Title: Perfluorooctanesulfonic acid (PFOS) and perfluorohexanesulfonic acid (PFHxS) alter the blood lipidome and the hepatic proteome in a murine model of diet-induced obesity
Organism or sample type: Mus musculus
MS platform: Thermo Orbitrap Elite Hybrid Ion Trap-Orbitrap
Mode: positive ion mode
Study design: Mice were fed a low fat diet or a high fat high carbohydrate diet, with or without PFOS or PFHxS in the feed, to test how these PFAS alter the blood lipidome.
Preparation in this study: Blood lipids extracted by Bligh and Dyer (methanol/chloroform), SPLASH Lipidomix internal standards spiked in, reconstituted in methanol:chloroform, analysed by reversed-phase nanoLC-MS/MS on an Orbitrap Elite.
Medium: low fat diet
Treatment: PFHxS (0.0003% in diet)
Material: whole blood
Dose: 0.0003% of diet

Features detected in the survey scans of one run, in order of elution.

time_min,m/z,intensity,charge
45.37,613.426,2.0e3,-
45.37,657.453,1.6e3,-
45.37,443.068,1.4e3,-
45.37,701.479,1.3e3,-
45.37,745.505,1.0e3,-
45.37,836.236,9.3e2,-
45.37,1023.216,8.7e2,-
45.37,714.090,7.3e2,-
45.45,365.320,7.0e3,1
45.45,562.143,2.6e3,1
45.45,513.143,1.4e3,-
45.45,1024.217,1.1e3,1
45.45,571.184,1.1e3,-
45.45,354.648,1.1e3,-
45.45,789.532,9.4e2,-
45.45,355.407,8.6e2,-
45.45,821.208,8.4e2,-
45.45,566.052,7.5e2,-
45.51,677.174,2.3e3,-
45.51,576.158,2.3e3,1
45.51,547.093,1.6e3,-
45.51,875.179,1.2e3,-
45.51,355.361,1.2e3,-
45.51,433.065,1.0e3,-
45.51,553.016,9.0e2,-
45.51,721.201,7.9e2,-
45.56,855.205,7.0e3,1
45.56,653.123,6.3e3,1
45.56,1151.279,6.2e3,1
45.56,693.115,2.9e3,1
45.56,1226.299,2.1e3,1
45.56,837.194,1.7e3,1
45.56,1302.317,1.4e3,-
45.56,907.258,1.3e3,-
45.56,619.133,1.2e3,1
45.56,663.159,1.0e3,-
45.56,1296.362,9.8e2,-
45.56,355.351,6.8e2,-
45.60,781.186,6.6e3,1
45.60,929.223,4.9e3,-
